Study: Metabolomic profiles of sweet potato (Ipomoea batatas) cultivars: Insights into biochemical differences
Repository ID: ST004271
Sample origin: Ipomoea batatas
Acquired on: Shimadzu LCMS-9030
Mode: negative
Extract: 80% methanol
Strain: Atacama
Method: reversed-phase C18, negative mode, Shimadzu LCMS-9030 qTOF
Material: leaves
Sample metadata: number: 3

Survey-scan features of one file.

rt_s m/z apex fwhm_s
248 479.117 3.8e3 5
248 493.112 3.6e3 5
248 398.132 2.7e3 4
248 547.197 2.3e3 8
248 511.056 1.9e3 4
248 853.224 1.9e3 4
248 511.966 1.9e3 27
248 665.301 1.4e3 3
248 539.189 1.3e3 5
248 615.097 9.8e2 2
248 414.149 3.9e3 5
248 593.281 1.6e3 6
248 496.194 1.4e3 12
248 523.121 1.3e3 5
248 637.251 1.2e3 9
248 800.290 1.1e3 5
248 851.295 1.1e3 2
248 994.384 1.0e3 8
248 617.284 1.8e3 5
248 512.962 1.3e3 27
248 465.269 1.2e3 8
248 547.107 1.2e3 5
248 445.151 1.1e3 5
248 551.271 1.1e3 10
248 537.168 1.1e3 5
248 469.221 2.7e3 8
248 595.285 2.0e3 11
248 494.115 1.3e3 4
248 488.165 1.2e3 5
248 627.175 1.1e3 6
248 543.213 1.1e3 6
248 799.291 2.0e3 10
248 623.144 1.5e3 9
248 893.183 1.4e3 3
248 391.198 1.3e3 4
248 567.214 1.2e3 13
248 221.066 1.1e3 9
248 595.141 1.1e3 5
249 513.203 3.4e3 6
249 615.269 2.0e3 5
249 555.190 2.0e3 1
249 993.384 2.0e3 7
249 519.149 1.2e3 2
249 891.329 1.1e3 3
249 493.074 1.1e3 3
249 501.202 1.0e3 10
249 681.278 3.8e3 6
249 411.167 2.6e3 4
249 627.270 2.1e3 6
249 583.202 2.1e3 4
249 313.116 2.1e3 4
249 725.360 1.8e3 3
249 665.286 1.3e3 3
249 621.308 1.1e3 2
249 381.123 2.1e3 5
249 823.557 2.0e3 4
249 667.317 1.6e3 3
249 657.223 1.5e3 5
249 593.148 1.2e3 2
249 661.250 1.0e3 4
249 524.202 1.0e3 6
249 613.255 9.9e2 7
249 299.099 9.8e2 19
249 291.091 3.1e3 4
249 610.207 2.0e3 5
249 420.197 1.9e3 8
249 471.220 1.5e3 6
249 511.187 1.5e3 3
249 335.117 1.5e3 5
249 549.253 1.0e3 2
250 459.188 1.6e3 5
250 577.286 1.6e3 6
250 895.142 1.3e3 6
250 637.289 1.3e3 5
250 596.309 1.1e3 3
250 499.174 3.1e3 4
250 333.106 2.3e3 4
250 576.233 1.9e3 4
250 771.367 1.8e3 5
250 511.093 1.4e3 4
250 945.598 3.5e3 3
250 725.356 2.6e3 6
250 519.116 2.5e3 5
250 989.623 2.1e3 2
250 607.297 1.0e3 16
250 583.241 4.2e3 6
250 789.483 1.7e3 4
250 441.176 1.0e3 5
250 493.210 1.5e3 5
250 792.494 1.3e3 5
250 563.105 1.3e3 4
250 655.283 1.2e3 6
250 707.241 1.0e3 2
250 809.450 1.0e3 5
251 423.168 2.0e3 7
251 740.494 1.9e3 5
251 511.182 1.9e3 1
251 409.118 1.7e3 2
251 725.246 1.7e3 7
251 759.480 1.5e3 4
251 682.281 1.5e3 5
251 969.598 1.1e3 2
251 775.473 2.9e3 5
251 409.166 1.7e3 6
251 795.434 1.3e3 4
251 575.265 1.1e3 5
251 831.331 3.5e3 9
251 583.742 2.9e3 4
251 570.236 2.0e3 6
251 447.000 1.4e3 6
251 711.398 2.1e3 5
251 907.198 1.5e3 4
251 887.451 9.7e2 7
252 525.200 1.8e3 9
252 709.250 1.3e3 5
252 389.255 1.2e3 6
252 576.735 1.1e3 5
252 535.277 1.1e3 10
252 791.491 2.8e3 4
252 827.022 1.4e3 5
252 408.122 1.4e3 2
252 299.056 1.3e3 6
252 607.143 1.2e3 3
252 649.308 1.2e3 12
252 381.011 3.2e3 5
252 313.965 3.0e3 2
252 469.168 2.8e3 10
252 832.334 1.6e3 9
252 333.139 1.0e3 5
252 920.204 1.3e3 4
253 299.020 2.7e3 5
253 456.172 1.7e3 5
253 281.107 1.6e3 5
253 534.210 1.5e3 8
253 525.256 1.3e3 3
253 409.453 1.1e3 2
253 197.807 1.1e3 4
253 319.166 2.1e3 5
253 466.181 1.7e3 5
253 523.187 1.6e3 7
253 408.120 1.3e3 5
253 603.304 1.2e3 8
253 571.237 2.1e3 10
253 271.025 2.1e3 6
253 421.118 1.5e3 5
253 628.115 1.1e3 3
253 919.200 3.1e3 3
253 455.227 1.5e3 15
253 947.135 1.3e3 7
253 843.040 1.2e3 4
253 431.006 4.0e3 7
253 493.210 2.5e3 2
253 913.282 1.7e3 5
253 496.116 1.6e3 5
254 457.178 1.5e3 6
254 275.114 1.5e3 5
254 885.186 1.3e3 4
254 644.208 1.2e3 9
254 483.184 1.1e3 5
254 459.261 1.8e3 8
254 464.259 1.6e3 11
254 409.674 1.6e3 1
254 911.268 1.3e3 5
254 811.027 1.1e3 4
254 617.226 3.3e3 6
254 475.153 1.6e3 6
254 655.275 1.1e3 3
254 701.286 1.0e3 2
254 412.026 4.0e3 6
254 643.205 3.3e3 7
254 557.261 1.4e3 5
254 455.095 9.7e2 4
255 989.242 9.9e2 6
255 353.129 9.8e2 4
255 639.266 9.7e2 12
255 569.224 1.6e3 11
255 381.012 1.4e3 1
255 498.994 1.4e3 7
255 511.255 1.3e3 4
255 495.108 1.0e3 6
255 667.283 2.4e3 6
255 563.308 2.2e3 8
255 515.228 1.7e3 1
255 412.142 1.3e3 1
255 701.283 1.2e3 7
255 609.314 3.2e3 8
255 517.266 2.2e3 10
255 457.182 1.9e3 3
255 290.111 1.5e3 6
255 621.276 1.3e3 6
255 559.184 1.1e3 6
255 973.339 1.1e3 5
255 531.227 1.0e3 7
255 745.273 2.8e3 8
255 501.235 1.4e3 12
255 515.250 1.0e3 6
256 462.243 2.3e3 13
256 421.208 1.4e3 6
256 410.472 1.4e3 4
256 647.274 2.3e3 6
